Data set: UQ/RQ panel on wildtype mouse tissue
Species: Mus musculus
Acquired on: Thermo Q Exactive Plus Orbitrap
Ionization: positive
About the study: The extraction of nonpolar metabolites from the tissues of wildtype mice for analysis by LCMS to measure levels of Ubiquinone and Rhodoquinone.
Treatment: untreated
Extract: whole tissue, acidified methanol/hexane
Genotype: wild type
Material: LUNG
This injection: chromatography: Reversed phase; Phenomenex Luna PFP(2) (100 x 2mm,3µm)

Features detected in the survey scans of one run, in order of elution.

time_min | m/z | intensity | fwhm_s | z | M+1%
9.25 | 971.751 | 2.5e4 | 1 | 1 | 72
9.25 | 644.371 | 2.4e4 | 3 | - | -
9.25 | 623.378 | 2.3e4 | 4 | - | -
9.25 | 750.520 | 2.3e4 | 9 | - | -
9.25 | 615.623 | 6.7e4 | 2 | - | -
9.25 | 949.667 | 4.8e4 | 4 | 1 | 55
9.25 | 889.662 | 4.7e4 | 6 | - | -
9.25 | 926.701 | 4.1e4 | 5 | - | -
9.25 | 813.620 | 4.0e4 | 20 | - | -
9.25 | 856.653 | 3.5e4 | 25 | - | -
9.25 | 946.730 | 3.5e4 | 38 | - | -
9.25 | 743.433 | 3.5e4 | 4 | - | -
9.25 | 753.489 | 3.0e4 | 6 | - | -
9.25 | 957.710 | 2.7e4 | 4 | 1 | 50
9.25 | 924.649 | 2.5e4 | 3 | - | -
9.25 | 645.445 | 2.4e4 | 3 | 1 | 44
9.25 | 968.649 | 2.4e4 | 2 | - | -
9.25 | 969.734 | 2.3e4 | 1 | - | -
9.26 | 924.782 | 5.1e4 | 2 | - | -
9.26 | 949.685 | 4.3e4 | 1 | - | -
9.26 | 743.419 | 3.5e4 | 3 | - | -
9.26 | 785.582 | 3.5e4 | 6 | - | -
9.26 | 901.688 | 3.5e4 | 11 | - | -
9.26 | 906.660 | 3.2e4 | 3 | - | -
9.26 | 942.730 | 2.9e4 | 5 | - | -
9.26 | 648.476 | 2.8e4 | 2 | - | -
9.26 | 829.621 | 2.6e4 | 6 | - | -
9.26 | 673.488 | 2.6e4 | 2 | 1 | 64
9.26 | 853.586 | 2.5e4 | 2 | - | -
9.26 | 993.671 | 2.5e4 | 2 | - | -
9.26 | 827.613 | 2.5e4 | 2 | - | -
9.26 | 968.673 | 2.4e4 | 3 | - | -
9.26 | 601.515 | 2.4e4 | 25 | - | -
9.26 | 811.596 | 2.7e4 | 2 | - | -
9.26 | 890.647 | 2.6e4 | 8 | - | -
9.27 | 830.635 | 2.4e4 | 3 | - | -
9.27 | 814.645 | 2.7e4 | 1 | - | -
9.28 | 827.602 | 2.5e4 | 4 | - | -
9.28 | 736.552 | 4.1e4 | 3 | - | -
9.29 | 967.667 | 3.4e4 | 1 | - | -
